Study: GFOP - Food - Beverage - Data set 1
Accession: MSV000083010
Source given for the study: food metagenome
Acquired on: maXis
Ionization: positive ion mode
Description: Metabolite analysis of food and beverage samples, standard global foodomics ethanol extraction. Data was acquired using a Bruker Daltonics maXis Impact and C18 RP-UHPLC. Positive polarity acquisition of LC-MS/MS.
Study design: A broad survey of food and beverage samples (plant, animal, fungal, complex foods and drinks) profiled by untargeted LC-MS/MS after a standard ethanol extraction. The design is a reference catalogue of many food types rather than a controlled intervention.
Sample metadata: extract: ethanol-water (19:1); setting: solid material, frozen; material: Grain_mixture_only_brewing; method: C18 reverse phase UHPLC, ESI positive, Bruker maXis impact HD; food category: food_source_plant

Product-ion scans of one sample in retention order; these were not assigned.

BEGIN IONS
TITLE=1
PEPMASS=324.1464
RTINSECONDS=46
70.065 27
111.043 18
116.070 26
127.039 17
136.077 16
152.060 21
152.107 13
160.079 21
162.091 33
178.087 20
181.096 42
190.089 21
193.094 17
194.077 14
196.097 13
196.129 27
214.111 16
244.097 14
244.131 13
258.115 17
262.115 17
288.124 21
305.150 16
306.132 39
308.148 27
322.134 36
322.167 38
324.145 100
END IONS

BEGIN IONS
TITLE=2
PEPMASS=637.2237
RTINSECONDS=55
146.060 8
188.070 100
189.073 12
205.096 33
206.100 4
271.081 4
END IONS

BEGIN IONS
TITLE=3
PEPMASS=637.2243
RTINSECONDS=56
146.059 7
188.070 100
189.073 13
205.097 29
206.100 4
271.081 4
END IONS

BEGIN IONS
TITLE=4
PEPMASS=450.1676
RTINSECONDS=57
111.043 6
127.038 18
146.059 20
151.040 6
165.053 18
174.091 6
178.087 22
179.087 8
183.065 15
188.071 100
189.073 13
193.050 16
205.096 20
207.067 14
211.061 11
225.075 24
235.060 24
243.087 20
253.069 41
254.075 7
271.081 66
272.083 7
288.127 6
293.062 20
324.143 30
325.145 7
432.167 13
448.165 13
END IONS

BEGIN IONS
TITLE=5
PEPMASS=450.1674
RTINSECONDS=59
111.043 11
127.038 18
146.060 24
151.038 16
153.054 11
165.055 41
178.085 26
183.063 26
188.070 100
193.048 21
205.096 20
207.064 23
211.059 13
225.076 45
235.059 42
243.086 38
253.069 68
254.073 10
271.081 70
272.084 10
288.124 11
290.054 10
293.062 27
306.129 9
324.143 53
432.163 23
447.176 12
448.164 11
END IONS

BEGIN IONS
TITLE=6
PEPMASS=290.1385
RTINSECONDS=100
111.043 7
119.049 14
123.043 4
127.097 8
139.038 8
147.044 100
147.122 4
148.047 7
161.105 4
166.120 11
178.084 4
213.102 6
255.123 7
273.133 4
288.122 3
290.136 4
END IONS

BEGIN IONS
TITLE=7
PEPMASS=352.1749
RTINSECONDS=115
111.043 12
174.085 9
188.073 5
191.094 17
192.100 28
208.088 6
224.092 9
234.111 12
306.135 17
334.162 6
352.176 100
END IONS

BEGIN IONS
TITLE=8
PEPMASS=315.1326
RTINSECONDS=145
105.035 4
149.060 4
169.075 18
170.080 4
182.085 6
183.090 5
225.101 100
226.103 14
227.107 4
268.135 6
297.122 5
315.133 67
END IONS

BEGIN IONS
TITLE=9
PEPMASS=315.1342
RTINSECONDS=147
102.090 5
149.061 8
169.074 40
170.081 5
182.085 7
192.106 4
225.061 8
225.101 100
226.104 24
227.109 4
315.132 66
END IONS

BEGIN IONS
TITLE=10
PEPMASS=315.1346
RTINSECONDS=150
102.090 7
108.045 5
128.110 5
149.061 13
166.084 6
169.076 33
182.083 10
225.101 100
226.104 22
240.054 5
268.130 8
297.120 6
315.135 78
END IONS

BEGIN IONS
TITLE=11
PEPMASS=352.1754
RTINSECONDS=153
136.077 4
174.092 13
178.087 7
191.093 18
192.101 22
218.077 7
234.111 9
306.135 22
334.165 7
352.176 100
END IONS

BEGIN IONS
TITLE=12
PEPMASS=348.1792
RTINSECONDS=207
98.060 15
131.129 18
157.106 18
171.045 13
186.087 9
197.098 12
200.071 16
204.098 39
207.080 9
219.081 19
235.073 18
237.090 17
247.074 21
258.139 9
263.069 77
264.073 12
265.086 98
266.088 29
275.172 37
276.165 8
283.135 11
291.064 100
292.069 12
301.150 20
339.169 8
346.167 24
346.214 15
348.180 20
END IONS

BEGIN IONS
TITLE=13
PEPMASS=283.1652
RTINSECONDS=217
127.038 19
128.119 12
143.047 11
145.144 76
169.074 10
171.043 18
171.123 37
173.108 11
179.087 11
180.079 15
185.070 33
191.085 14
207.081 52
211.087 16
213.064 10
219.078 26
223.088 53
224.090 15
235.074 82
236.078 14
237.092 33
247.075 45
248.078 10
263.070 100
264.072 22
265.085 64
266.089 15
267.111 48
END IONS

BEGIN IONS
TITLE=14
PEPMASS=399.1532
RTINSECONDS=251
124.080 4
134.097 6
136.111 4
144.081 6
145.081 4
148.073 6
160.076 7
161.068 4
164.076 4
178.084 5
183.092 4
184.130 4
192.095 4
200.107 5
207.082 4
211.118 5
228.085 4
240.129 7
250.111 5
281.110 4
291.058 4
297.131 6
299.140 4
380.195 4
396.201 10
397.183 12
397.229 8
399.152 100
END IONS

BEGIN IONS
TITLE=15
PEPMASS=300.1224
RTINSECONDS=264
111.042 3
122.060 4
131.048 6
147.123 3
149.108 3
157.064 3
159.092 3
180.081 4
181.066 31
182.068 4
183.070 9
186.115 5
188.102 5
197.082 7
198.091 100
199.097 7
200.103 4
202.085 4
205.105 7
213.119 3
226.085 31
227.118 4
228.107 4
256.144 5
272.124 6
282.114 4
298.158 3
298.185 6
END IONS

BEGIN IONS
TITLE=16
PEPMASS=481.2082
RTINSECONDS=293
70.065 6
114.102 8
166.088 5
184.074 10
282.116 6
291.064 8
292.079 6
295.093 8
306.075 5
307.092 6
319.057 7
323.092 9
333.068 7
338.232 5
340.203 5
351.085 100
352.089 18
352.148 7
421.179 5
422.160 6
464.184 7
478.290 6
479.216 10
479.249 9
481.205 34
END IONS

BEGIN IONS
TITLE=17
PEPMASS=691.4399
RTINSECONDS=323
70.065 4
150.093 3
330.279 10
332.294 7
349.323 7
361.322 8
362.325 3
425.317 8
427.332 100
428.336 30
429.336 4
439.333 7
445.342 6
457.345 21
458.348 9
475.353 10
476.359 6
493.364 7
511.377 6
512.382 4
637.401 5
655.419 10
656.419 5
673.423 12
674.427 6
689.208 4
691.442 14
END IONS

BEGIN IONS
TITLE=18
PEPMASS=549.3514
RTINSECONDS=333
184.073 31
387.298 13
429.308 100
430.313 27
431.320 6
513.328 6
549.353 52
END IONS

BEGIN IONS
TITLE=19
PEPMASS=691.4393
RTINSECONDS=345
177.165 7
184.073 6
274.271 5
330.279 10
348.297 6
350.311 5
351.250 7
361.319 13
379.331 6
427.330 100
428.335 48
429.334 10
439.333 7
443.329 6
445.339 35
446.351 10
457.344 21
458.344 9
475.356 10
493.364 8
511.366 13
637.411 6
655.417 16
656.420 8
673.431 16
674.429 8
689.413 5
691.431 19
END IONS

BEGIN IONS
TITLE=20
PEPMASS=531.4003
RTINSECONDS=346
104.108 8
124.999 6
150.092 4
184.073 100
334.308 5
351.337 3
429.348 26
430.353 9
441.349 3
447.357 4
459.362 5
495.385 4
500.313 3
513.389 4
518.321 12
529.325 39
END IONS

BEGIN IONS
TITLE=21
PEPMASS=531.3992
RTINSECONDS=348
104.108 6
124.999 4
150.091 5
184.073 100
334.311 9
363.340 5
429.348 25
430.354 7
459.368 4
477.372 3
496.385 4
513.391 5
518.322 5
529.326 38
END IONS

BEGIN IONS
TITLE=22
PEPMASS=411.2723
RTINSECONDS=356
281.171 1
409.255 14
411.272 100
END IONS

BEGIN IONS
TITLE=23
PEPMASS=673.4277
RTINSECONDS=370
150.090 5
180.101 4
184.073 4
316.285 11
330.279 6
332.294 12
335.259 6
349.320 5
350.320 4
361.320 7
425.319 14
426.315 4
427.332 100
428.336 28
439.332 14
455.322 6
457.343 31
458.346 11
475.356 12
493.364 9
494.361 4
511.375 6
637.405 9
638.412 5
655.419 12
656.424 6
671.403 6
673.424 17
END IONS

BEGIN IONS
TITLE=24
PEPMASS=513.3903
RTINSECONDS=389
86.097 4
104.107 19
124.999 6
184.073 100
335.258 3
429.349 6
500.313 5
END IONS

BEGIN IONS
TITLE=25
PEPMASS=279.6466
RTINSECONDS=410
67.054 5
86.096 7
95.087 6
104.108 34
112.991 10
118.922 7
125.000 20
131.002 19
133.063 4
136.930 15
139.031 10
149.012 18
154.941 17
162.945 12
167.025 5
172.953 8
180.957 23
181.031 5
184.074 100
190.962 8
192.962 5
198.968 17
210.967 12
216.979 19
228.975 11
240.101 8
246.985 6
258.038 8
END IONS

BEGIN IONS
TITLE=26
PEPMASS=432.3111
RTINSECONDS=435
81.071 6
95.086 8
109.101 4
111.043 3
307.263 100
308.266 19
432.310 12
END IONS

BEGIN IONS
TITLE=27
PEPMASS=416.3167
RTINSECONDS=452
95.085 6
109.102 5
123.115 3
155.010 3
307.262 100
308.267 19
309.269 4
416.315 29
END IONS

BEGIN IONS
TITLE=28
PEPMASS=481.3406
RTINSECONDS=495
184.075 15
307.262 2
436.349 2
478.318 2
479.322 18
479.363 7
481.341 100
END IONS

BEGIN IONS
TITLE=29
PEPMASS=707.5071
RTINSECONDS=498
184.073 7
185.080 1
337.235 14
338.238 3
393.263 10
394.267 2
409.261 1
577.412 1
704.484 2
705.383 1
705.492 13
707.508 100
END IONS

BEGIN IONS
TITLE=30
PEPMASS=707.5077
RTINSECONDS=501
184.073 6
337.237 2
338.240 1
353.233 1
393.261 1
409.256 1
577.412 1
704.482 1
705.493 18
707.507 100
END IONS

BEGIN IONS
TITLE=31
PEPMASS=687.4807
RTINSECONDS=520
184.070 3
333.210 1
335.220 3
337.230 1
375.248 1
391.241 2
684.449 2
685.465 15
687.481 100
END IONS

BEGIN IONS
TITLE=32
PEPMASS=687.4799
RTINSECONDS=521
184.073 6
185.073 1
335.218 7
407.237 2
684.454 4
685.376 2
685.470 26
687.480 100
END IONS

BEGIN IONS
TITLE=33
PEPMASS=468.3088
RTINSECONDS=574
133.102 4
166.090 8
184.071 10
190.089 5
208.095 12
428.385 8
450.398 17
451.403 7
465.332 6
465.434 8
466.333 5
466.443 7
466.535 100
468.309 14
END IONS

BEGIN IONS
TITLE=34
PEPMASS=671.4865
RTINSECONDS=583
135.116 2
149.131 4
240.231 3
303.305 8
319.223 3
321.315 18
337.233 4
338.342 80
339.345 10
375.250 4
668.458 5
669.470 25
671.485 100
END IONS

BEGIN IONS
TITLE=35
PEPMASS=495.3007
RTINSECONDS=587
155.009 1
184.071 2
238.144 2
306.132 1
362.195 1
363.198 1
397.367 2
419.267 1
493.377 1
495.300 100
END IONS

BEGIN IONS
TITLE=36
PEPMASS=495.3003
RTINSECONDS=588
123.117 4
184.073 19
210.146 6
238.143 14
242.284 4
397.368 10
493.370 4
493.461 4
495.299 100
END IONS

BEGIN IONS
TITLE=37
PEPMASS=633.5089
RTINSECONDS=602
81.070 27
95.086 46
107.084 18
109.101 42
113.096 25
121.100 33
123.117 38
133.101 31
135.115 28
137.131 24
147.116 45
149.132 40
159.116 15
161.132 20
163.148 16
177.054 23
243.213 21
261.219 55
263.235 25
279.232 72
335.259 15
337.273 100
338.277 24
353.268 41
613.480 15
615.498 29
631.462 21
633.512 80
END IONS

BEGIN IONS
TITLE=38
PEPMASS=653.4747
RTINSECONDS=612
285.223 2
317.208 8
318.211 2
337.276 2
338.275 2
373.235 6
650.463 2
650.508 5
651.460 46
653.475 100
END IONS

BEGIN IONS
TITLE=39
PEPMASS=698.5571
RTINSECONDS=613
121.103 4
135.119 4
184.073 46
250.251 9
256.262 4
262.253 100
263.254 23
280.263 16
335.259 3
337.276 5
339.288 3
500.483 6
502.496 4
518.497 18
519.491 11
520.503 6
559.469 4
599.500 24
600.502 10
601.513 4
680.542 6
681.554 6
695.456 4
695.524 9
696.460 6
696.507 5
696.547 7
696.629 4
END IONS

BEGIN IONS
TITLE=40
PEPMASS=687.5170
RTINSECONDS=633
109.100 1
211.206 2
263.237 2
277.214 2
285.241 1
306.277 4
337.274 4
338.277 1
351.251 13
352.255 3
407.276 7
408.280 2
547.472 37
548.477 13
549.478 2
655.489 2
687.518 100
END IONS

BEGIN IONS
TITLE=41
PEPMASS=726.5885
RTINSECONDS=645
184.073 100
185.076 5
250.252 7
262.252 97
263.257 18
280.264 18
306.278 5
307.285 3
528.512 6
529.519 4
546.528 19
547.523 5
708.579 9
709.588 5
END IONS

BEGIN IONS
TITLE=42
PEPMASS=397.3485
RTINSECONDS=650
95.085 14
149.094 12
157.103 15
159.119 19
161.095 18
172.169 38
175.110 30
200.201 17
261.260 17
395.365 14
397.348 100
END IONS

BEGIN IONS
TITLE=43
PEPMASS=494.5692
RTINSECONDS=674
165.091 8
270.319 3
492.384 6
492.475 6
494.567 100
END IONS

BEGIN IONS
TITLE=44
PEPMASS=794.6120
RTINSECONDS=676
104.109 2
184.073 19
261.217 2
473.168 2
599.510 2
618.586 2
791.483 2
791.569 2
791.609 2
792.495 2
792.590 2
794.611 100
END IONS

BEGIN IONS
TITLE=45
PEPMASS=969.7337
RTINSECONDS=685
279.234 1
307.263 2
337.234 3
615.502 1
616.504 1
655.488 3
656.501 1
689.495 1
690.492 1
965.701 1
966.713 2
967.714 3
969.737 100
END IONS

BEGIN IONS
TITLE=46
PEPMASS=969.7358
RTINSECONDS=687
307.264 8
337.237 2
655.487 2
656.493 2
689.498 2
965.694 3
966.714 4
967.720 10
969.737 100
END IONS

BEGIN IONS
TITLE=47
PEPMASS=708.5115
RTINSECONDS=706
439.202 9
440.204 3
495.266 68
496.269 20
497.268 3
551.327 89
552.333 33
553.333 6
607.391 100
608.394 44
609.396 10
663.453 89
664.456 47
665.459 9
708.510 4
END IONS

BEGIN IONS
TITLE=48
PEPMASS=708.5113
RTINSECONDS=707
439.204 11
440.207 4
495.266 68
496.270 22
497.272 4
551.328 97
552.333 36
553.334 6
607.391 94
608.395 47
609.395 8
663.454 100
664.457 46
665.463 9
END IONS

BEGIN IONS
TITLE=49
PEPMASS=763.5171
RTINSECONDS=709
101.070 82
102.073 6
120.967 11
149.129 4
164.006 23
170.055 7
184.073 100
185.077 25
186.078 11
200.237 4
263.239 5
337.275 9
426.239 10
439.223 5
457.159 5
457.233 98
458.234 22
459.236 9
599.500 25
600.509 6
621.484 20
622.485 6
719.463 11
720.461 5
759.571 5
760.575 18
761.576 7
763.516 14
END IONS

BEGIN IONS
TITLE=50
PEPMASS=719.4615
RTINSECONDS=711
109.102 9
119.083 4
120.966 21
123.115 6
239.236 5
261.218 5
263.236 10
439.223 6
457.233 4
495.266 5
551.329 5
575.497 4
577.521 16
578.522 11
595.475 6
597.493 6
598.487 4
599.505 65
600.506 30
601.512 11
602.510 4
607.397 4
619.465 5
621.486 100
622.488 43
623.500 8
717.437 5
719.461 54
END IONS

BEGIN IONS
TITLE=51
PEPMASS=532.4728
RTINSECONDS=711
125.098 1
390.372 4
391.380 1
486.469 1
514.464 21
515.466 9
516.483 1
530.489 1
532.474 100
END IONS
